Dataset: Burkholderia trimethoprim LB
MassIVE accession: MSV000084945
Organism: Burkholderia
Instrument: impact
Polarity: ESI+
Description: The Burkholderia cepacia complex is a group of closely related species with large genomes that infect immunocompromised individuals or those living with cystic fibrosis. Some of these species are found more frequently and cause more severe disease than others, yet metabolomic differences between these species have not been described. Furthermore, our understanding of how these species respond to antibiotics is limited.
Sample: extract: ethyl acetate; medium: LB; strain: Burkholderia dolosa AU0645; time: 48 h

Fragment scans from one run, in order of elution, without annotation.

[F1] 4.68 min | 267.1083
strong (>30%): 267.109
medium (5-30%): 182.048 134.045
weak (<5%): 248.096 165.023 183.051 152.055 184.045 130.064

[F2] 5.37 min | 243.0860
strong (>30%): 243.088 198.067 172.087
medium (5-30%): 170.072 216.077 145.077 120.081 199.070 130.064 200.082

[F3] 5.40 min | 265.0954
strong (>30%): 265.097 206.083
medium (5-30%): 247.087 207.089 219.091 167.061 248.093
weak (<5%): 235.087 220.097

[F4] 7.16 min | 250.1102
strong (>30%): 182.050 250.112 134.046
medium (5-30%): 165.022 194.049 183.052 167.026
weak (<5%): 184.045 135.047 109.050

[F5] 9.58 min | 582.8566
strong (>30%): 395.232 582.858 395.734 404.239
medium (5-30%): 404.741 396.237 405.243
weak (<5%): 376.261

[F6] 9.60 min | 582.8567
strong (>30%): 395.232 582.858 395.735 404.239
medium (5-30%): 404.742 396.235 405.243
weak (<5%): 376.260

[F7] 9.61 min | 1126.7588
strong (>30%): 376.259
medium (5-30%): 751.511 377.263 752.512
weak (<5%): 753.516 394.269

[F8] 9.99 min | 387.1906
strong (>30%): 175.014 331.130 387.192
medium (5-30%): 83.048 332.134 227.046 231.078 176.019 275.067
weak (<5%): 101.059

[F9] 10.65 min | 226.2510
strong (>30%): 226.253
weak (<5%): 83.085

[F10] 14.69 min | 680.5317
strong (>30%): 353.266 350.258
medium (5-30%): 515.396 350.760 354.269 515.897 231.143
weak (<5%): 351.261 516.399

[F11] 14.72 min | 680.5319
strong (>30%): 353.266 350.258
medium (5-30%): 515.396 350.760 354.270 515.898 231.143
weak (<5%): 516.400 351.261

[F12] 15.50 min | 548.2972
strong (>30%): 119.085
medium (5-30%): 531.275 133.064 263.126 120.088
weak (<5%): 397.199 135.079 532.281

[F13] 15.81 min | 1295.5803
strong (>30%): 659.287 1295.586 660.291
medium (5-30%): 1293.587 977.938 1293.083 977.436 637.306 978.441 661.294

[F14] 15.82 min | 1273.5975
strong (>30%): 637.305 1273.603 638.308
medium (5-30%): 581.242 639.311
weak (<5%): 582.246

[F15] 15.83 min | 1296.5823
strong (>30%): 659.287 1296.589 660.289
medium (5-30%): 977.938 977.436 637.306 1293.595 978.439 661.294 1293.085

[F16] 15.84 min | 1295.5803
strong (>30%): 659.287 1295.585 660.290
medium (5-30%): 977.936 977.435 637.305 978.438 661.292 1293.600
weak (<5%): 1293.097

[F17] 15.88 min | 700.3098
strong (>30%): 659.285 660.288
medium (5-30%): 563.502 661.292
weak (<5%): 95.085

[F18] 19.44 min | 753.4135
strong (>30%): 101.070 753.417
medium (5-30%): 195.001 563.501 102.073 564.502
weak (<5%): 119.084

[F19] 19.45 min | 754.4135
strong (>30%): 101.070 195.001
medium (5-30%): 754.417 563.502 564.503
weak (<5%): 102.072 119.084

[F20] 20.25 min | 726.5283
strong (>30%): 119.084
medium (5-30%): 726.527 120.088 681.473 135.079 111.043
weak (<5%): 129.052

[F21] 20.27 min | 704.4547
strong (>30%): 704.455
weak (<5%): 563.504 419.183

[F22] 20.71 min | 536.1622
strong (>30%): 281.050 299.061 147.064 149.043 73.046
medium (5-30%): 503.107 282.051 221.083 326.965 536.164

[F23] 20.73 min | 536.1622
strong (>30%): 281.050 299.060 147.064 149.044
medium (5-30%): 73.045 503.105 282.051 519.137 300.061 326.965

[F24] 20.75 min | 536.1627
strong (>30%): 281.050 299.061 147.064 149.044
medium (5-30%): 73.045 282.051 503.105 326.964 519.137 536.164

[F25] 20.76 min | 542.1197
strong (>30%): 542.119
medium (5-30%): 283.047 301.058 285.044 147.064

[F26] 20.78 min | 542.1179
strong (>30%): 542.121
medium (5-30%): 283.048 284.046 147.065

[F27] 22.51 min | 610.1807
strong (>30%): 355.069 73.046 610.182 221.083 266.998 281.050 147.064 285.009 149.044 356.069

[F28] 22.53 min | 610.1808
strong (>30%): 355.068 73.046 221.084 610.183 266.998 281.050 147.064 285.009 149.044 356.070
